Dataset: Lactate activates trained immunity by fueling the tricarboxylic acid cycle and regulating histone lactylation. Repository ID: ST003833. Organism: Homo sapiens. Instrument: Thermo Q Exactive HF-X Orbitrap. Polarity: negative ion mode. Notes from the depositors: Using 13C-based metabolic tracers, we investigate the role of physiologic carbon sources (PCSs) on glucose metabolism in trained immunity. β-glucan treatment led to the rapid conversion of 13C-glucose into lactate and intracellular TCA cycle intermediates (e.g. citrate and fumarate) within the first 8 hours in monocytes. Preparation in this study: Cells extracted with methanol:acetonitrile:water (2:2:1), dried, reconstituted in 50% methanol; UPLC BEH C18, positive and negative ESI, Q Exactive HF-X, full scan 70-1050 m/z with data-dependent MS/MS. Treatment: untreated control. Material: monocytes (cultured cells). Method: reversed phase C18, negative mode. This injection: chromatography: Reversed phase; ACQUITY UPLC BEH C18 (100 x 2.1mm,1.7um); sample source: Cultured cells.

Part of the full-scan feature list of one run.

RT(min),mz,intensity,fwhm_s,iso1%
7.09,137.025,1.7e4,54,-
7.09,85.030,6.6e3,8,-
7.10,121.030,2.6e4,1,-
7.10,115.004,5.9e3,2,-
7.11,75.009,1.1e5,1,-
7.11,94.981,3.3e4,1,-
7.11,101.025,3.2e4,9,-
7.11,144.067,2.3e4,305,-
7.11,138.988,4.9e4,3,-
7.11,134.048,2.6e4,3,-
7.11,145.051,1.8e4,16,-
7.11,159.067,4.7e3,117,-
7.12,146.966,1.3e5,3,-
7.12,146.939,6.9e4,3,-
7.12,111.020,5.9e4,3,-
7.12,110.976,5.8e4,11,-
7.12,88.041,5.5e4,3,-
7.12,124.041,4.2e4,3,-
7.12,142.051,2.9e4,14,-
7.12,105.020,2.0e4,56,-
7.12,133.015,5.7e3,6,-
7.13,121.030,2.7e4,3,-
7.13,119.947,3.3e4,3,-
7.14,102.957,6.9e4,11,-
7.14,94.981,3.8e4,3,-
7.14,84.991,3.0e4,4,-
7.14,115.004,5.9e3,3,-
7.15,108.997,6.1e4,19,-
7.15,96.960,4.3e4,3,-
7.15,129.020,1.7e4,4,-
7.15,76.970,1.6e4,11,-
7.16,124.041,4.0e4,2,-
7.16,121.030,2.8e4,4,-
7.16,143.035,8.3e3,5,-
7.16,71.014,8.8e3,9,-
7.17,146.966,1.2e5,3,-
7.17,102.949,1.5e4,1,-
7.17,151.062,7.8e3,4,-
7.17,138.988,5.1e4,3,-
7.17,126.031,3.5e4,4,-
7.17,101.025,3.2e4,4,-
7.17,134.048,2.8e4,3,-
7.17,145.051,1.8e4,3,-
7.17,83.036,6.5e3,45,-
7.18,88.004,4.7e3,37,-
7.18,96.970,1.6e4,46,-
7.18,95.025,6.8e3,29,-
7.19,124.041,4.1e4,8,-
7.20,115.004,6.1e3,2,-
7.21,108.996,6.5e4,4,-
7.21,101.025,2.9e4,2,-
7.21,87.009,2.6e4,1,-
7.21,85.030,7.5e3,8,-
7.21,112.052,1.4e5,4,-
7.21,111.020,5.4e4,5,-
7.21,140.984,5.7e3,72,16
7.21,133.015,5.1e3,3,-
7.22,134.048,2.6e4,3,-
7.22,96.960,4.2e4,3,-
7.23,112.052,1.3e5,3,-
7.23,126.905,1.1e4,52,-
7.23,94.981,3.7e4,4,-
7.23,115.004,6.5e3,3,-
7.25,128.878,5.7e3,15,-
7.25,138.988,4.8e4,3,-
7.25,126.031,3.3e4,4,-
7.25,84.991,2.8e4,4,-
7.25,152.979,1.7e4,25,-
7.25,133.015,5.1e3,4,-
7.26,122.025,4.7e4,1,-
7.26,101.025,3.2e4,2,-
7.26,145.051,1.7e4,6,-
7.26,99.009,1.1e4,4,-
7.27,146.966,1.1e5,4,-
7.27,88.041,4.5e4,3,-
7.27,143.916,1.0e4,57,-
7.27,102.957,7.7e4,4,-
7.27,96.960,4.5e4,5,-
7.28,75.009,1.2e5,6,-
7.28,111.020,5.3e4,4,-
7.28,129.976,5.0e4,11,-
7.28,127.015,3.8e4,37,-
7.28,116.036,3.3e4,22,-
7.28,85.030,8.0e3,2,-
7.28,151.062,7.9e3,7,-
7.28,73.030,6.1e3,103,-
7.28,112.052,1.5e5,4,-
7.28,122.025,5.0e4,3,-
7.28,94.981,4.3e4,5,-
7.28,119.035,4.1e4,16,-
7.28,84.991,3.0e4,2,-
7.28,101.025,3.0e4,6,-
7.28,134.048,2.8e4,3,-
7.28,145.051,1.8e4,13,-
7.28,71.014,8.8e3,4,-
7.28,72.993,8.5e3,33,-
7.28,143.035,7.5e3,4,-
7.29,121.030,2.8e4,4,-
7.30,108.996,7.3e4,8,1
7.31,130.088,3.8e4,17,-
